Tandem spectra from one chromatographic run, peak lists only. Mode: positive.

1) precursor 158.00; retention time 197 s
<x>57.0708 78.9977 97.0081 102.0918 106.9924 111.0236 125.0028 139.0183 148.0184 158.0028</x>
<intensity>10 15 51 31 28 2 100 5 3 2</intensity>

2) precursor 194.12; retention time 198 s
<x>58.0660 82.9338 107.0496 135.0442 137.0596 141.9706 149.0595 170.9731 194.1176</x>
<intensity>13 2 12 52 3 1 2 6 100</intensity>

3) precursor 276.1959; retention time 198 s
<x>55.0551 69.0707 82.0296 111.1171 124.0396 138.0550 150.0552 152.0707 164.0708 166.0863 192.1020 206.1177 276.1960</x>
<intensity>2 9 1 2 53 9 1 4 1 11 7 1 100</intensity>

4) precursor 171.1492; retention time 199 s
<x>55.0551 69.0706 72.0452 83.0862 88.9531 89.0715 97.0080 97.1016 120.0235 126.9556 130.0079 144.9663 148.0187 171.1492</x>
<intensity>12 2 57 15 3 59 6 1 1 3 3 3 6 100</intensity>

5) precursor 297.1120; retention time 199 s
<x>73.0476 91.0585 178.0779 193.1012 223.0750 225.0425 237.0920 238.0990 266.0938 266.9994 267.1016 281.0511 283.0307 297.1123</x>
<intensity>6 7 5 3 3 4 2 3 7 14 33 5 8 100</intensity>

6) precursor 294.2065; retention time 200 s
<x>69.0707 124.0396 138.0550 152.0704 166.0863 192.1018 276.1959 294.2061</x>
<intensity>8 54 11 5 11 7 100 3</intensity>

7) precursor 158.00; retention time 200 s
<x>57.0708 78.9977 97.0081 102.0918 106.9924 125.0027 139.0183 148.0184 158.0030</x>
<intensity>5 16 51 13 28 100 4 3 3</intensity>

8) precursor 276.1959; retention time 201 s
<x>55.0551 69.0707 82.0294 111.1172 124.0395 138.0550 150.0548 152.0708 164.0708 166.0862 180.1018 192.1019 276.1958</x>
<intensity>1 7 1 1 52 11 2 5 2 10 1 7 100</intensity>

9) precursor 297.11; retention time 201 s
<x>73.0476 91.0582 178.0779 223.0751 225.0429 227.0218 251.0708 266.0935 266.9994 267.1017 279.0659 281.0512 283.0303 297.1119</x>
<intensity>16 24 6 5 12 5 5 7 36 35 7 14 19 100</intensity>

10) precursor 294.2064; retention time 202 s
<x>69.0707 124.0396 138.0549 152.0707 166.0864 192.1020 276.1959</x>
<intensity>8 54 11 4 10 7 100</intensity>

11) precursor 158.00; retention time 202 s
<x>57.0707 78.9977 97.0081 102.0918 106.9924 125.0027 139.0181 148.0186 158.0030</x>
<intensity>3 14 52 6 29 100 5 3 2</intensity>

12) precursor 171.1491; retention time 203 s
<x>55.0551 69.0707 72.0452 83.0862 89.0716 97.0082 120.0240 126.9555 130.0081 144.9658 148.0185 171.1493</x>
<intensity>10 4 53 16 56 6 1 3 1 1 7 100</intensity>

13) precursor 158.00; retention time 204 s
<x>78.9977 97.0082 102.0919 106.9924 125.0028 139.0181 148.0188 158.0029</x>
<intensity>15 52 5 29 100 4 3 3</intensity>

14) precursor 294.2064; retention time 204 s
<x>69.0707 124.0396 138.0550 152.0704 166.0865 192.1020 276.1960 294.2063</x>
<intensity>10 54 11 5 9 8 100 3</intensity>

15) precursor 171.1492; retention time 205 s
<x>55.0551 67.0147 69.0706 72.0452 83.0862 88.9530 89.0716 94.0612 97.0085 126.9555 130.0080 144.9662 148.0185 171.1493</x>
<intensity>11 2 7 54 15 3 60 1 5 1 2 3 8 100</intensity>

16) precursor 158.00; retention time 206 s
<x>78.9977 97.0082 102.0919 106.9924 125.0028 139.0184 148.0187 158.0034</x>
<intensity>15 49 5 29 100 5 3 2</intensity>

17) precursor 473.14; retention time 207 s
<x>65.0394 121.0288 139.0393 149.0235 175.0390 193.0497 341.0663 359.0765 385.0916 429.1188 473.1445</x>
<intensity>4 7 3 72 5 24 8 8 25 23 100</intensity>

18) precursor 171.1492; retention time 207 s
<x>55.0552 69.0706 72.0452 83.0863 88.9530 89.0716 97.0080 120.0235 126.9557 130.0083 144.9660 148.0184 153.1272 171.1493</x>
<intensity>10 3 58 17 1 62 6 2 4 2 3 7 1 100</intensity>

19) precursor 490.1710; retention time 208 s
<x>121.0287 149.0236 193.0498 341.0671 385.0909 429.1188 473.1447</x>
<intensity>2 55 18 4 12 20 100</intensity>

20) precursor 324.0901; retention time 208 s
<x>86.0970 167.0169 178.0504 179.0583 195.0112 211.0061 212.0378 222.0221 224.0381 240.0326 268.0276 278.0836 296.0960 324.0902</x>
<intensity>6 5 9 9 5 19 60 14 3 5 56 8 11 100</intensity>

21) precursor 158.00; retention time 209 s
<x>78.9977 97.0081 102.0917 106.9924 125.0028 139.0183 148.0186 158.0030</x>
<intensity>16 50 4 28 100 5 2 3</intensity>

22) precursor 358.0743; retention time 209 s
<x>79.0551 91.0548 103.0547 120.0810 131.0490 137.0423 182.0272 194.0449 210.0222 211.0060 297.0455 312.0689 330.0793 358.0743</x>
<intensity>9 5 22 15 2 7 4 4 10 15 4 31 14 100</intensity>

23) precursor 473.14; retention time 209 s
<x>65.0394 93.0971 120.8882 121.0286 139.0393 149.0235 175.0391 193.0492 205.9763 341.0646 359.0768 385.0922 429.1182 473.1444</x>
<intensity>6 2 2 8 2 77 3 23 2 8 8 22 25 100</intensity>

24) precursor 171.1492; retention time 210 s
<x>55.0551 69.0707 72.0452 83.0862 89.0716 97.0082 111.0809 120.0238 126.9556 130.0080 144.9661 147.9647 148.0187 171.1493</x>
<intensity>8 5 61 16 60 7 1 3 3 3 4 1 6 100</intensity>

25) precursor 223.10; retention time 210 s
<x>73.0476 91.0580 121.0285 149.0235 169.0348 177.0547 191.0008 207.0316 209.0118</x>
<intensity>8 12 5 100 2 33 2 10 26</intensity>

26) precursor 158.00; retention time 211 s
<x>78.9977 97.0081 102.0918 106.9924 125.0028 139.0182 148.0186 158.0028</x>
<intensity>14 50 3 27 100 5 3 3</intensity>

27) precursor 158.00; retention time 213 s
<x>78.9978 97.0082 102.0918 106.9925 125.0028 139.0183 148.0185 158.0031</x>
<intensity>14 48 3 28 100 5 3 2</intensity>

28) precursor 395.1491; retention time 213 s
<x>79.0550 81.0706 221.0606 235.0765 237.0549 267.0659 279.0655 289.1215 307.1333 335.1271 347.1289 359.1285 377.1385 395.1484</x>
<intensity>31 100 7 20 10 9 11 38 26 52 26 8 42 24</intensity>

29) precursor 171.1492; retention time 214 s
<x>55.0551 67.0811 69.0706 72.0451 83.0862 88.9531 89.0716 97.0081 120.0237 126.9558 130.0077 144.9659 148.0184 171.1493</x>
<intensity>10 2 4 53 14 2 54 5 2 3 3 3 9 100</intensity>

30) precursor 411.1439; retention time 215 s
<x>61.0293 93.0706 155.0492 183.0443 211.0390 229.0496 271.0602 289.0707 305.1174 317.0658 335.0762 365.1383 393.1313 411.1440</x>
<intensity>12 5 7 11 81 39 7 29 11 41 28 15 8 100</intensity>

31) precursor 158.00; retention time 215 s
<x>78.9977 97.0081 102.0919 106.9924 125.0028 139.0183 148.0185 158.0030</x>
<intensity>15 48 3 28 100 5 4 2</intensity>

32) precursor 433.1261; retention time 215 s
<x>98.9846 322.9171 339.0483 433.1262</x>
<intensity>20 3 43 100</intensity>

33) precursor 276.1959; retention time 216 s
<x>66.0873 69.0707 70.0294 82.0293 111.1172 124.0396 138.0550 150.0547 152.0708 164.0703 166.0863 178.0861 192.1019 276.1959</x>
<intensity>1 9 1 1 1 54 11 1 4 1 10 1 7 100</intensity>

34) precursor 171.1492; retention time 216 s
<x>55.0551 69.0707 72.0452 83.0862 88.9530 89.0716 97.0081 120.0240 126.9557 130.0080 144.9662 148.0184 171.1493</x>
<intensity>11 5 58 15 2 63 7 2 2 3 3 6 100</intensity>

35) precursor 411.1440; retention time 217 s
<x>61.0292 155.0491 183.0444 211.0389 229.0501 271.0607 289.0707 301.0691 305.1180 317.0655 335.0769 365.1389 393.1336 411.1438</x>
<intensity>9 8 13 78 34 9 26 3 9 43 26 17 7 100</intensity>

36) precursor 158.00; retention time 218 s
<x>78.9978 97.0082 102.0918 106.9924 125.0028 139.0183 148.0185 158.0031</x>
<intensity>15 50 3 30 100 5 3 3</intensity>

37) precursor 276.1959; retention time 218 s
<x>55.0551 65.8818 65.8857 69.0707 70.0296 82.0295 124.0396 138.0551 150.0551 152.0708 164.0707 166.0865 192.1022 276.1961</x>
<intensity>1 1 1 9 1 1 52 10 1 5 2 11 8 100</intensity>

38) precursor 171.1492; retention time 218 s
<x>55.0551 69.0707 72.0452 83.0863 88.9532 89.0716 97.0081 120.0239 125.0961 126.9557 130.0081 144.9656 148.0184 171.1494</x>
<intensity>11 3 50 15 1 54 6 1 3 3 3 2 9 100</intensity>

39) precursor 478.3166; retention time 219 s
<x>55.0550 67.0841 79.0546 81.0706 83.0857 91.0550 95.0861 103.0545 120.0811 159.1029 166.0863 277.2156 460.3068 478.3166</x>
<intensity>2 5 3 3 2 3 12 5 100 3 45 5 27 55</intensity>

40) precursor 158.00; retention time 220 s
<x>78.9978 97.0082 102.0918 106.9925 125.0028 139.0183 148.0187 158.0029</x>
<intensity>15 50 3 30 100 4 3 3</intensity>

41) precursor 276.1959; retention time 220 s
<x>55.0551 65.8836 69.0707 82.0295 111.1171 124.0396 138.0551 150.0553 152.0707 164.0708 166.0863 178.0861 192.1021 276.1960</x>
<intensity>2 3 13 1 2 62 14 2 5 2 16 1 11 100</intensity>

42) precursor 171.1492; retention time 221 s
<x>55.0551 69.0706 72.0452 83.0862 88.9530 89.0716 97.0081 120.0237 125.0963 126.9557 130.0079 144.9665 148.0186 171.1493</x>
<intensity>10 3 55 15 1 62 6 2 2 4 3 2 7 100</intensity>

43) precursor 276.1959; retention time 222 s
<x>55.0551 69.0707 70.0295 82.0296 112.0396 124.0396 138.0551 150.0553 152.0707 164.0707 166.0864 180.1022 192.1020 276.1960</x>
<intensity>2 9 1 2 2 69 18 2 6 2 11 2 9 100</intensity>

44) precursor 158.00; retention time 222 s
<x>78.9978 97.0082 102.0918 106.9924 125.0028 139.0183 148.0187 158.0030</x>
<intensity>15 50 2 27 100 5 3 2</intensity>

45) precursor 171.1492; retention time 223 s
<x>55.0551 69.0706 72.0452 83.0863 88.9531 89.0716 94.0612 97.0082 120.0242 126.9556 130.0081 144.9661 148.0186 171.1494</x>
<intensity>9 4 54 13 1 60 1 6 1 3 4 4 7 100</intensity>

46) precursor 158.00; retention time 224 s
<x>78.9978 97.0083 102.0918 106.9925 125.0029 139.0185 148.0186 158.0027</x>
<intensity>14 49 2 28 100 5 3 3</intensity>

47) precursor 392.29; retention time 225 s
<x>57.0707 71.0863 72.0898 113.1329 121.0289 149.0235 150.0268 167.0337 168.0374 280.1640</x>
<intensity>11 19 7 2 4 100 49 15 9 4</intensity>

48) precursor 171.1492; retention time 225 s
<x>55.0551 69.0706 72.0452 83.0862 88.9531 89.0716 97.0082 120.0243 126.9557 130.0082 135.1174 144.9660 148.0184 171.1493</x>
<intensity>11 3 55 14 1 61 5 1 3 3 1 3 8 100</intensity>

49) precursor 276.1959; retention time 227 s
<x>55.0551 69.0707 82.0293 124.0397 138.0552 150.0553 152.0707 164.0708 166.0864 192.1025 276.1963</x>
<intensity>2 11 2 63 16 2 6 3 11 8 100</intensity>

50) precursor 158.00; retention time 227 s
<x>78.9977 97.0082 102.0920 106.9924 125.0028 139.0184 148.0185 158.0028</x>
<intensity>14 50 2 28 100 5 3 2</intensity>

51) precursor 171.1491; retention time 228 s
<x>55.0551 69.0707 72.0452 83.0863 89.0716 97.0081 120.0239 126.9558 130.0079 135.1172 144.9660 147.9636 148.0186 171.1493</x>
<intensity>9 4 52 15 62 6 1 4 4 1 3 1 7 100</intensity>

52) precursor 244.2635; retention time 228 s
<x>57.0708 62.0609 65.9522 71.0864 85.1019 142.8624 226.1812 244.2637</x>
<intensity>11 17 5 7 5 1 1 100</intensity>

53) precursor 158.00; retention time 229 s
<x>78.9978 97.0082 102.0919 106.9924 125.0028 139.0184 148.0187 158.0027</x>
<intensity>15 50 3 30 100 5 3 3</intensity>

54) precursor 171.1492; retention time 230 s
<x>55.0551 69.0707 72.0452 83.0863 89.0716 97.0083 107.0858 129.0703 130.0081 135.1169 144.9661 148.0186 153.0908 171.1493</x>
<intensity>12 5 52 15 62 7 3 3 3 3 3 7 1 100</intensity>

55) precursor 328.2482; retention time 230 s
<x>60.0451 67.0550 69.0707 81.0704 95.0861 114.1282 140.1070 155.1071 156.1384 158.1176 205.1953 251.2003 268.2278 328.2484</x>
<intensity>8 6 6 7 9 31 11 10 8 6 6 6 6 100</intensity>

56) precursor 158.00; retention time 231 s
<x>78.9978 97.0082 102.0918 106.9925 125.0029 139.0183 148.0188 158.0031</x>
<intensity>15 51 3 28 100 4 3 3</intensity>

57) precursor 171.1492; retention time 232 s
<x>55.0552 69.0707 72.0452 83.0863 88.9532 89.0716 97.0081 111.0806 125.0970 126.9555 130.0080 144.9667 148.0188 171.1494</x>
<intensity>11 5 51 14 1 58 5 1 2 2 3 1 7 100</intensity>

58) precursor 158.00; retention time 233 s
<x>78.9977 97.0082 102.0920 106.9925 125.0028 139.0182 148.0183 158.0033</x>
<intensity>15 47 3 26 100 4 3 3</intensity>

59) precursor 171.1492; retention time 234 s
<x>55.0551 69.0706 72.0452 83.0863 88.9532 89.0716 97.0083 120.0238 126.9556 130.0082 144.9658 148.0185 171.1493</x>
<intensity>9 4 55 15 2 58 4 1 2 3 3 6 100</intensity>

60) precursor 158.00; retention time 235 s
<x>78.9978 97.0082 102.0919 106.9924 125.0028 139.0184 148.0187 158.0030</x>
<intensity>15 50 2 28 100 5 3 2</intensity>

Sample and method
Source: Epicoccum nigrum
Mass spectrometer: Q Exactive Plus
Study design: Untargeted metabolomics of environmental fungal strains isolated from the region, grown in culture. Culture medium blanks are included alongside the strains for comparison.
Preparation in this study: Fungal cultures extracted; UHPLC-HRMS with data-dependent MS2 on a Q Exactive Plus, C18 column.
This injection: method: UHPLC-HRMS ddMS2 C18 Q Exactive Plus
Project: environmental fungi dataset 01
Repository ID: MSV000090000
